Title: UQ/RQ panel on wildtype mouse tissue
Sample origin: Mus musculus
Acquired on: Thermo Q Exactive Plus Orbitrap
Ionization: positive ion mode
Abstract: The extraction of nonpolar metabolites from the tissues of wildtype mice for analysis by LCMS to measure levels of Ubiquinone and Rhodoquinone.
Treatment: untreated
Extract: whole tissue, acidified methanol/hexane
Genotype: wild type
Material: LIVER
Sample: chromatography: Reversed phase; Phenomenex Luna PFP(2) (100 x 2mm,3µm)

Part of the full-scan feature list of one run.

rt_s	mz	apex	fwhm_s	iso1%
29	696.435	2.7e4	1	-
29	619.340	2.3e4	1	-
29	789.628	2.3e4	3	-
29	648.381	2.2e4	1	-
29	692.406	1.7e4	2	-
29	612.194	1.7e4	1	-
30	787.604	3.4e4	2	-
31	858.497	2.4e4	3	-
31	664.118	1.8e4	5	-
32	600.510	2.0e4	2	-
34	627.201	1.7e4	2	56
36	858.508	2.1e4	3	-
37	858.491	1.8e4	1	-
37	773.589	2.0e4	3	-
37	860.518	1.6e4	5	-
38	725.532	2.8e4	8	-
38	830.560	2.1e4	3	-
38	820.586	3.1e4	7	-
38	778.548	2.7e4	9	-
38	797.591	3.5e4	6	-
38	752.555	3.1e4	16	-
39	741.527	4.5e4	51	-
39	889.576	4.2e4	180	-
39	858.495	2.6e4	6	-
39	747.576	3.0e4	58	-
39	755.544	2.9e4	31	-
39	885.549	2.8e4	28	-
39	748.537	1.9e4	12	-
39	882.499	1.6e4	5	-
39	821.588	1.6e4	5	-
39	731.545	1.6e4	7	-
39	603.293	2.0e4	2	-
39	774.579	1.6e4	8	-
39	717.527	5.0e4	29	-
39	819.575	2.4e4	10	-
39	638.330	1.7e4	2	-
39	621.303	4.5e4	2	39
40	773.587	3.5e4	8	-
40	798.602	2.0e4	4	-
40	751.547	3.8e4	16	-
40	771.570	2.5e4	6	-
40	700.529	2.2e4	7	-
40	730.543	3.8e4	44	-
40	708.502	1.7e4	5	-
41	860.509	1.6e4	3	55
41	623.503	1.6e4	10	52
42	653.545	1.8e4	7	-
42	830.569	3.2e4	3	-
42	854.577	2.4e4	5	-
43	856.593	2.5e4	3	-
43	829.556	3.0e4	3	-
43	788.512	1.7e4	7	-
43	932.516	1.7e4	2	-
43	601.336	3.3e4	2	28
43	902.581	3.2e4	23	51
44	833.440	3.2e4	5	-
44	877.557	1.8e4	5	-
44	878.571	1.8e4	8	-
44	876.554	3.3e4	24	-
44	824.552	1.9e4	4	-
44	758.213	1.8e4	55	-
45	850.560	2.1e4	3	-
45	874.507	2.0e4	3	58
45	947.504	1.7e4	4	-
45	800.541	2.3e4	3	-
45	847.542	2.1e4	4	-
45	872.558	3.0e4	3	63
45	701.410	1.9e4	4	-
45	846.537	4.3e4	4	-
45	927.523	3.0e4	4	-
45	870.544	1.9e4	4	-
45	626.521	1.8e4	1	-
46	823.540	3.1e4	4	-
46	849.560	3.5e4	4	-
47	854.585	1.7e4	3	-
48	854.571	1.9e4	3	-
48	830.560	2.4e4	2	-
48	813.680	1.8e4	13	-
49	858.493	2.2e4	3	-
49	842.520	1.9e4	1	-
50	738.528	1.7e4	19	-
50	652.536	3.4e4	56	-
50	778.548	2.5e4	10	-
50	773.588	2.8e4	7	-
51	813.681	1.8e4	1	-
52	830.570	2.7e4	4	-
52	708.501	1.7e4	7	-
52	748.541	1.7e4	14	-
52	813.703	2.0e4	4	-
53	688.580	1.9e4	2	-
53	601.334	1.6e4	7	-
54	738.526	1.9e4	2	46
55	709.498	1.8e4	2	-
55	708.495	3.8e4	3	-
55	813.680	1.8e4	2	-
55	787.593	3.2e4	20	-
55	751.547	3.4e4	14	-
56	830.575	2.2e4	2	-
56	787.610	3.2e4	1	-
57	860.506	1.8e4	5	-
57	702.505	1.9e4	1	-
57	763.601	2.6e4	27	-
58	813.703	2.2e4	3	-
58	620.437	4.7e4	3	39
58	658.476	2.0e4	2	-
58	788.637	3.1e4	31	-
58	854.576	2.1e4	17	-
59	842.531	1.7e4	2	-
59	787.591	4.0e4	6	-
59	886.541	1.8e4	3	-
60	614.445	2.0e4	2	-
61	778.551	2.6e4	7	-
61	858.499	2.7e4	6	-
61	788.642	2.0e4	2	-
62	830.568	2.7e4	8	-
62	722.506	1.8e4	5	-
62	876.555	1.9e4	1	-
62	688.521	2.0e4	4	49
62	840.551	1.6e4	11	-
63	852.508	1.7e4	5	-
64	813.700	2.5e4	4	-
64	644.496	2.5e4	5	40
64	763.605	2.1e4	3	-
64	678.477	1.6e4	6	-
64	788.641	1.8e4	1	-
65	634.453	1.7e4	7	-
65	773.587	3.1e4	110	-
65	856.585	1.7e4	2	-
65	926.514	1.7e4	5	-
65	600.466	1.9e4	2	-
65	854.564	1.7e4	3	-
66	858.490	2.1e4	2	-
66	600.479	2.1e4	2	-
66	778.551	2.3e4	19	-
67	626.523	2.6e4	38	-
67	860.489	1.7e4	2	-
68	842.525	1.9e4	23	-
68	885.548	2.4e4	7	-
68	702.537	2.1e4	3	-
69	813.700	2.7e4	4	-
69	821.592	1.7e4	1	-
69	852.500	2.0e4	8	-
69	798.602	1.8e4	2	-
69	840.550	1.7e4	14	51
70	658.510	1.9e4	3	46
70	768.847	1.8e4	1	-
71	854.569	1.8e4	8	63
71	844.534	1.8e4	6	-
71	911.543	1.8e4	1	-
72	813.700	2.7e4	2	-
72	798.605	1.8e4	3	-
73	614.484	2.7e4	4	-
73	708.508	1.9e4	1	-
73	768.322	1.7e4	5	-
73	768.847	1.7e4	1	-
73	819.575	3.4e4	51	-
73	813.682	2.2e4	1	-
74	738.533	1.7e4	9	-
74	868.474	1.6e4	1	-
74	813.703	2.6e4	3	-
74	842.521	2.2e4	12	-
75	830.566	3.1e4	1	-
75	902.586	2.0e4	4	-
76	720.548	4.0e4	81	-
76	726.543	2.9e4	50	-
77	798.589	1.7e4	6	-
77	902.574	1.8e4	5	-
78	798.602	1.8e4	2	-
78	768.847	2.1e4	3	-
79	885.548	2.4e4	15	65
79	813.683	2.5e4	1	-
79	902.586	1.8e4	2	-
80	788.636	2.3e4	3	-
81	730.549	2.3e4	2	-
81	798.605	1.6e4	1	-
82	768.847	2.1e4	3	-
82	902.586	1.7e4	3	-
83	831.575	2.0e4	2	-
83	854.563	1.7e4	9	-
83	820.585	3.5e4	62	-
84	911.553	2.3e4	15	-
84	778.555	2.1e4	17	-
84	831.559	1.7e4	17	-
84	798.600	2.1e4	5	-
85	730.548	2.2e4	8	-
85	821.581	1.8e4	9	-
85	672.525	2.1e4	3	-
85	798.588	1.9e4	7	-
85	868.489	1.7e4	5	-
86	856.532	1.9e4	1	-
86	885.544	2.3e4	16	-
86	813.695	2.9e4	1	-
87	831.575	1.9e4	4	-
87	860.503	2.0e4	4	-
87	774.588	1.6e4	30	-
88	839.550	1.7e4	8	-
89	717.528	2.2e4	9	-
90	768.323	2.4e4	21	-
90	848.541	1.6e4	3	-
90	768.265	2.7e4	81	-
91	842.522	1.7e4	9	-
91	856.539	1.6e4	10	-
91	831.571	2.1e4	4	-
92	768.847	2.4e4	11	-
93	798.603	2.0e4	4	-
93	774.584	1.7e4	3	-
94	839.543	1.8e4	2	-
94	769.447	1.9e4	2	-
94	902.573	1.8e4	11	-
94	902.586	1.9e4	2	-
95	884.524	1.8e4	44	-
95	698.403	4.9e4	3	42
95	877.556	1.8e4	8	-
95	816.549	1.6e4	108	-
95	861.511	1.9e4	2	-
96	831.564	1.9e4	2	-
96	774.568	1.8e4	2	-
96	854.563	2.1e4	1	-
97	874.531	2.2e4	10	-
97	925.511	1.9e4	5	-
97	853.522	1.8e4	10	-
97	779.547	1.8e4	10	-
97	862.529	1.7e4	8	-
97	878.579	2.6e4	11	-
98	853.533	1.8e4	3	-
98	748.476	2.6e4	5	-
98	842.518	2.1e4	5	-
98	854.566	2.6e4	6	-
98	747.465	3.9e4	7	-
98	860.504	3.3e4	14	68
98	774.558	1.8e4	5	-
98	911.545	3.4e4	16	-
98	858.507	4.5e4	14	-
99	852.530	3.2e4	4	-
99	850.546	2.5e4	7	-
99	876.552	2.5e4	23	-
99	827.549	4.0e4	10	-
99	775.554	2.2e4	8	-
99	902.576	1.8e4	2	-
99	616.176	3.2e4	11	-
99	859.522	3.6e4	79	-
99	768.848	1.8e4	2	-
100	840.549	1.7e4	12	-
100	906.629	2.6e4	6	-
100	894.539	1.6e4	7	-
101	902.577	1.8e4	8	-
101	850.542	1.7e4	5	-
101	842.526	2.0e4	4	-
102	856.535	1.7e4	1	-
102	813.698	2.5e4	3	-
102	747.580	1.8e4	5	-
102	844.534	1.9e4	12	-
103	874.536	1.6e4	2	-
103	768.323	2.5e4	18	-
103	853.513	1.8e4	1	-
103	769.447	2.0e4	2	-
103	854.575	1.9e4	3	-
103	652.536	2.0e4	19	-
103	861.523	1.9e4	4	-
104	724.527	1.8e4	27	-
104	858.499	3.2e4	2	-
104	813.691	3.4e4	19	-
105	853.518	1.7e4	9	-
105	730.379	2.3e4	6	43
105	856.533	1.6e4	2	-
106	874.512	1.6e4	6	-
107	842.518	2.6e4	10	-
107	852.504	3.1e4	10	-
108	768.847	2.2e4	1	-
108	925.511	2.2e4	7	-
109	813.692	3.7e4	3	-
110	768.847	2.3e4	3	-
111	831.574	2.6e4	15	-
111	868.496	1.7e4	2	-
111	860.490	1.6e4	2	-
111	813.698	3.5e4	1	-
111	842.528	2.2e4	1	-
112	828.549	2.6e4	1	-
112	819.576	2.2e4	28	-
113	788.631	2.6e4	1	-
113	798.606	1.8e4	1	-
115	798.585	1.8e4	5	-
115	768.847	2.2e4	3	-
115	858.504	2.8e4	7	-
116	708.505	2.8e4	5	-
116	680.479	2.6e4	2	44
118	788.628	3.6e4	27	25
118	753.560	1.8e4	19	-
118	840.552	1.7e4	37	-
119	813.689	4.8e4	9	-
119	763.596	3.4e4	156	-
119	842.521	2.0e4	23	-
120	768.847	2.2e4	8	-
121	798.585	1.7e4	2	-
121	798.607	1.8e4	2	-
121	860.493	1.7e4	2	-
121	876.561	2.2e4	2	50
122	858.505	2.8e4	13	-
122	684.202	2.1e4	162	-
122	797.590	2.7e4	88	-
123	910.547	2.8e4	27	-
124	798.583	1.7e4	4	-
124	813.693	4.2e4	9	-
125	768.322	2.0e4	3	-
125	839.552	1.6e4	38	-
125	788.508	1.7e4	4	-
125	852.504	2.5e4	18	-
126	860.509	2.0e4	8	49
128	902.574	1.7e4	28	53
130	798.603	2.0e4	5	-
130	813.687	4.6e4	7	-
130	925.516	1.6e4	79	-
131	788.629	3.4e4	4	-
132	860.494	1.7e4	2	-
132	798.587	1.8e4	2	-
132	798.607	2.0e4	2	-
133	911.554	2.1e4	48	-
134	768.847	1.7e4	2	-
134	708.501	1.8e4	56	-
135	620.416	3.6e4	7	-
136	798.604	1.9e4	1	-
136	858.505	2.7e4	10	-
136	876.554	2.4e4	39	-
136	621.418	1.7e4	7	-
137	813.687	4.6e4	4	-
137	798.588	1.6e4	1	-
137	860.492	1.7e4	3	-
138	814.689	3.1e4	38	-
139	858.495	2.1e4	1	-
140	813.685	4.8e4	2	-
141	902.576	1.8e4	9	-
141	814.555	3.2e4	1	-
141	852.508	1.9e4	3	-
141	798.605	1.9e4	3	-
142	858.505	2.4e4	3	-
142	798.583	1.7e4	1	-
143	798.607	1.9e4	2	-
144	814.550	3.7e4	36	-
144	858.505	2.7e4	10	-
144	798.586	1.7e4	2	-
144	852.502	2.0e4	4	-
144	852.513	1.8e4	4	-
144	902.586	1.7e4	4	-
144	876.555	2.5e4	8	-
144	814.689	2.5e4	3	-
144	860.499	1.7e4	3	51
145	813.687	4.8e4	7	-
145	842.521	2.0e4	27	-
146	884.526	1.6e4	13	-
148	860.496	1.7e4	2	-
148	852.505	1.7e4	2	-
149	736.579	2.1e4	8	-
150	798.606	1.8e4	3	-
151	818.585	2.2e4	1	-
156	876.558	2.5e4	21	-
157	805.558	2.4e4	37	-
157	798.605	1.8e4	5	-
158	860.516	1.6e4	5	74
159	778.563	2.5e4	62	-
162	730.549	2.2e4	82	-
162	902.579	1.9e4	5	-
163	910.546	2.6e4	26	-
163	842.528	1.6e4	3	-
163	754.557	1.9e4	1	-
164	911.552	2.2e4	15	-
164	798.608	2.0e4	1	-
166	789.624	1.7e4	19	-
166	754.550	1.9e4	3	52
167	798.585	1.7e4	3	-
167	754.558	1.7e4	3	-
167	858.497	2.0e4	1	-
170	860.500	1.6e4	2	-
171	852.518	1.8e4	6	44
171	842.523	1.9e4	42	53
174	902.583	2.0e4	14	-
175	911.555	1.9e4	62	58
176	858.503	2.5e4	40	-
176	910.546	2.4e4	68	-
177	720.553	2.0e4	27	-
178	798.603	2.0e4	5	-
179	814.554	2.8e4	35	-
180	798.589	1.9e4	2	-
187	798.604	1.8e4	7	-
191	777.567	2.1e4	5	-
197	858.502	1.8e4	14	-
200	798.604	1.9e4	7	-
210	773.584	2.2e4	37	-
216	858.510	2.1e4	14	-
216	773.577	1.8e4	6	-
216	773.584	1.8e4	9	-
219	820.592	2.1e4	4	-
224	763.600	2.1e4	3	-
226	844.536	1.6e4	78	-
227	842.525	1.8e4	20	56
227	763.615	1.7e4	2	-
229	860.502	1.8e4	7	-
232	858.502	2.2e4	30	-
233	886.547	1.8e4	42	-
234	859.526	3.2e4	128	-
234	789.631	2.8e4	10	-
